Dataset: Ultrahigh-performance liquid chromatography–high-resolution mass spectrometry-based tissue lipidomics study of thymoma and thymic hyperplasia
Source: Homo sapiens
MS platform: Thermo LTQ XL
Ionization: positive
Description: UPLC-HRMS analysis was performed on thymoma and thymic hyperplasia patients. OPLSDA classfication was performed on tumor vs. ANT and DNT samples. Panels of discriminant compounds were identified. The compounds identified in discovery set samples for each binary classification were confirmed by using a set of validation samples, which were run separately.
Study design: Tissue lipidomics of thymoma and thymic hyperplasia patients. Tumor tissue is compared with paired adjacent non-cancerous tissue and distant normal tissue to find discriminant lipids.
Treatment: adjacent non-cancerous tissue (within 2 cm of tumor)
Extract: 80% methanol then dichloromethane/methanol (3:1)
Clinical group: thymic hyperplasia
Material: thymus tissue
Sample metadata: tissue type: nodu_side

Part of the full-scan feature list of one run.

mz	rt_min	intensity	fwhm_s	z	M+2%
704.622	6.60	4.2e3	14	-	-
773.536	6.62	3.9e4	12	1	-
907.514	6.62	7.1e3	11	1	-
703.490	6.62	5.6e3	10	1	-
703.671	6.62	5.3e3	9	-	-
704.520	6.64	3.7e3	12	-	-
614.596	6.64	3.3e3	53	1	-
725.553	6.66	2.0e4	11	1	9
715.550	6.66	7.9e3	8	2	-
175.896	6.66	6.0e3	14	-	-
841.522	6.66	5.7e3	10	1	-
975.501	6.66	3.3e3	9	-	-
703.699	6.69	4.1e3	11	-	-
703.445	6.69	3.7e3	11	1	-
766.537	6.69	3.4e3	11	1	-
612.590	6.71	1.8e4	8	1	-
704.642	6.71	3.8e3	12	-	-
115.122	6.73	6.2e4	19	-	-
764.521	6.73	5.5e4	11	1	7
682.575	6.73	9.4e3	14	1	-
703.642	6.73	3.4e3	6	-	-
862.622	6.75	1.8e4	11	1	-
518.489	6.75	3.4e3	13	-	-
581.560	6.76	2.8e4	11	1	-
703.551	6.76	1.8e4	9	-	-
196.842	6.78	7.1e3	27	-	-
782.599	6.80	2.3e4	15	1	-
782.516	6.80	8.6e3	14	1	-
782.460	6.80	3.3e3	4	1	-
782.635	6.82	1.1e4	7	1	-
782.495	6.82	9.6e3	14	1	-
783.542	6.82	9.6e3	14	1	-
716.565	6.82	8.8e3	11	1	-
782.507	6.82	8.2e3	11	1	-
782.473	6.82	5.6e3	9	-	-
782.659	6.82	5.6e3	15	-	-
658.622	6.82	4.3e3	57	-	-
195.645	6.84	6.2e3	13	-	-
790.534	6.85	2.0e4	13	1	-
804.548	6.85	1.1e4	12	1	-
768.587	6.85	3.4e3	21	-	-
729.589	6.87	3.7e4	12	1	8
554.549	6.87	2.2e4	11	1	-
783.599	6.87	1.3e4	14	1	-
898.535	6.87	8.1e3	12	1	-
783.648	6.87	3.8e3	14	-	-
782.498	6.89	1.0e4	14	1	-
782.651	6.89	7.6e3	14	1	-
782.484	6.89	5.6e3	14	1	-
808.539	6.89	3.4e3	10	-	-
592.564	6.91	5.5e3	16	1	-
782.541	6.92	2.1e4	8	1	-
782.642	6.92	7.4e3	16	-	-
118.086	6.94	7.3e4	6	-	-
608.522	6.96	3.9e3	12	1	-
809.552	6.96	3.7e3	11	-	-
808.554	6.98	8.6e3	9	1	-
732.527	6.98	3.8e3	9	-	-
115.122	7.00	6.8e4	7	-	-
684.553	7.00	5.2e3	10	-	-
661.525	7.00	3.8e3	13	1	-
656.522	7.01	4.0e3	13	1	-
145.169	7.03	5.8e4	15	1	-
537.169	7.05	3.5e3	8	-	-
158.117	7.05	3.3e3	26	-	-
115.122	7.11	6.2e4	6	-	-
634.538	7.11	9.4e3	13	1	-
606.507	7.12	8.9e3	15	1	-
196.844	7.12	8.0e3	5	-	-
758.533	7.14	4.2e4	17	1	-
759.505	7.14	1.2e4	13	1	-
758.440	7.14	1.1e4	13	1	-
759.697	7.14	5.6e3	10	-	-
780.548	7.16	4.2e4	15	-	-
758.502	7.16	2.6e4	11	1	12
758.646	7.16	2.3e4	15	1	17
758.482	7.16	1.8e4	13	1	17
758.463	7.16	1.4e4	13	1	-
758.339	7.16	8.5e3	13	2	-
758.797	7.16	7.6e3	10	1	-
758.811	7.16	5.7e3	8	2	-
759.715	7.16	4.9e3	13	-	-
759.425	7.16	4.8e3	13	3	-
757.571	7.16	4.1e3	5	-	-
119.089	7.16	3.7e3	11	-	-
758.658	7.17	1.7e4	15	1	22
758.345	7.17	8.1e3	10	3	-
769.556	7.17	8.0e3	12	2	-
758.354	7.17	7.3e3	11	3	-
758.316	7.17	6.8e3	11	2	-
758.423	7.17	6.4e3	15	3	-
796.521	7.17	5.3e3	12	1	-
198.717	7.17	5.0e3	9	-	-
758.219	7.17	4.2e3	11	-	-
758.909	7.17	4.1e3	13	2	-
758.804	7.19	8.2e3	9	1	-
914.526	7.19	7.2e3	15	1	-
758.875	7.19	6.8e3	12	2	-
758.266	7.19	6.6e3	12	2	-
761.001	7.19	5.3e3	11	1	-
